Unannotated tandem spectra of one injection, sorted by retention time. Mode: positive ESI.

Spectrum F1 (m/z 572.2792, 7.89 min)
strong (>30%): 540.253 541.256 572.279
medium (5-30%): 191.179 380.147 466.227 467.236 542.255 570.317 570.348

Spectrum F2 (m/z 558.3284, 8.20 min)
strong (>30%): 171.076 558.328
medium (5-30%): 125.071 172.079 172.133 191.179 215.102 368.145 555.322
weak (<5%): 95.086

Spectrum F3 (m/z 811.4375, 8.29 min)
strong (>30%): 811.438
medium (5-30%): 163.148 191.179 246.087 406.222 749.438 750.441
weak (<5%): 224.055 438.275 629.271

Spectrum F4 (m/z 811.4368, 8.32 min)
strong (>30%): 246.087 438.275 811.437
medium (5-30%): 163.148 191.180 406.223 439.278 749.438 750.441
weak (<5%): 629.271

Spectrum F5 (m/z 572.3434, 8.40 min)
strong (>30%): 185.092 572.345
medium (5-30%): 95.085 139.086 186.095 191.179 540.254
weak (<5%): 230.137 569.323 570.354

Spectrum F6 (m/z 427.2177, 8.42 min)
strong (>30%): 99.044 427.217
medium (5-30%): 100.047 243.162 245.159 329.181 331.178
weak (<5%): 87.026 239.085 330.184

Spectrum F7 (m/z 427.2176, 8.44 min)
strong (>30%): 99.044 427.218
medium (5-30%): 87.026 100.047 243.162 329.181 331.178
weak (<5%): 245.159 293.205 330.185

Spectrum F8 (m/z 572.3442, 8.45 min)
strong (>30%): 185.092 572.345
medium (5-30%): 139.086 186.095 191.179 225.123 230.137 570.354
weak (<5%): 70.065 112.087

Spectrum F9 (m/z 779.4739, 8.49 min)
strong (>30%): 152.034 342.206
medium (5-30%): 154.050 191.180 246.087 343.210 438.275
weak (<5%): 189.164 248.103 779.475

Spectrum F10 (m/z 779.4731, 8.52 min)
strong (>30%): 152.034 246.087 342.206
medium (5-30%): 154.049 189.163 191.179 343.210 438.275
weak (<5%): 439.278 779.473

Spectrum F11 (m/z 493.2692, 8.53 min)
strong (>30%): 302.089 493.270
medium (5-30%): 152.070 301.082 303.094
weak (<5%): 95.085 191.179 284.079 285.086 304.095

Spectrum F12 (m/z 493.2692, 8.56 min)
strong (>30%): 302.089 493.269
medium (5-30%): 285.086 301.081 303.094
weak (<5%): 152.070 191.179 284.079 286.094 304.096

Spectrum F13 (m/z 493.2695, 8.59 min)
strong (>30%): 302.089 493.269
medium (5-30%): 285.086 301.082 303.093
weak (<5%): 148.039 191.179 217.060 284.079 304.096

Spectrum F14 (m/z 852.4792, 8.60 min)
strong (>30%): 246.087 438.275
medium (5-30%): 191.179 247.090 248.102 439.278
weak (<5%): 192.183 420.265 440.281 852.479

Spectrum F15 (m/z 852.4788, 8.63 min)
strong (>30%): 246.087 438.275
medium (5-30%): 191.179 247.091 248.102 439.278
weak (<5%): 192.182 412.247 440.281 852.475

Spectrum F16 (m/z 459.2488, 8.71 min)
strong (>30%): 457.317
medium (5-30%): 70.065 112.087 191.179
weak (<5%): 95.085 135.117 206.081 208.096 266.137 459.249

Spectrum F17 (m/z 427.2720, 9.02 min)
strong (>30%): 99.044 329.235 427.272
medium (5-30%): 100.047 191.179 262.216 298.192 330.239 331.232 341.210

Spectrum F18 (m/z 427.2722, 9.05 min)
strong (>30%): 99.044 329.235 427.272
medium (5-30%): 100.047 262.217 298.193 330.238 331.232 341.211
weak (<5%): 191.179

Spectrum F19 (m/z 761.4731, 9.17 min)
strong (>30%): 414.264
medium (5-30%): 191.179 224.092 415.267
weak (<5%): 95.085 222.076 225.095 396.255 416.270

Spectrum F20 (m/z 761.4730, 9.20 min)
strong (>30%): 414.264
medium (5-30%): 191.179 224.091 415.267
weak (<5%): 95.085 222.076 416.269

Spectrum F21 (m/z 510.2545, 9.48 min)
strong (>30%): 99.044 412.218 510.255
medium (5-30%): 104.107 129.048 184.073 248.201 284.178 413.223 414.216

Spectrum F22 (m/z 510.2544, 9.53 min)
strong (>30%): 99.044 412.219 510.256
medium (5-30%): 104.107 129.048 184.073 248.201 284.177 413.221 414.216

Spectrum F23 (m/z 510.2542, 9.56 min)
strong (>30%): 99.044 412.218 510.255
medium (5-30%): 104.107 124.999 129.048 184.073 284.178 413.222 414.216

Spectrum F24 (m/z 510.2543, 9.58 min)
strong (>30%): 99.044 412.218 510.255
medium (5-30%): 100.047 104.107 184.072 248.201 284.178 413.221 414.215

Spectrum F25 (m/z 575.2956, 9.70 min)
strong (>30%): 191.179 383.108
medium (5-30%): 95.085 130.049 135.116 148.060 164.034 192.029 384.111 575.296

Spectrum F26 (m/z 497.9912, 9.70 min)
strong (>30%): 201.994 203.991 381.970 383.967 385.964
medium (5-30%): 166.018 184.072 202.998 205.989 384.969

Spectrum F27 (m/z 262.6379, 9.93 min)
strong (>30%): 99.044 199.119
medium (5-30%): 69.070 98.005 100.047 129.048 200.118
weak (<5%): 93.069 95.085 105.069

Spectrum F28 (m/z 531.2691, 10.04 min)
strong (>30%): 99.044 191.179 339.082 528.271
medium (5-30%): 124.039 152.033 340.086 430.232 529.272 531.269

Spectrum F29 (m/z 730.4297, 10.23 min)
strong (>30%): 189.015 357.205 379.188
medium (5-30%): 169.049 189.163 190.019 339.196 358.209 380.191 397.198

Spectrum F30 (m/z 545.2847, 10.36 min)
strong (>30%): 191.179 353.098
medium (5-30%): 95.085 135.116 178.049 180.065 352.114 354.102 355.112 545.286

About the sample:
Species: Dactylospongia (sponge)
Sample: extract: dichloromethane-methanol (1:1); material: frozen sponge tissue; method: C18 reversed phase, positive ESI, Bruker ImpactII Qq-TOF; setting: Solomon Islands
Dataset: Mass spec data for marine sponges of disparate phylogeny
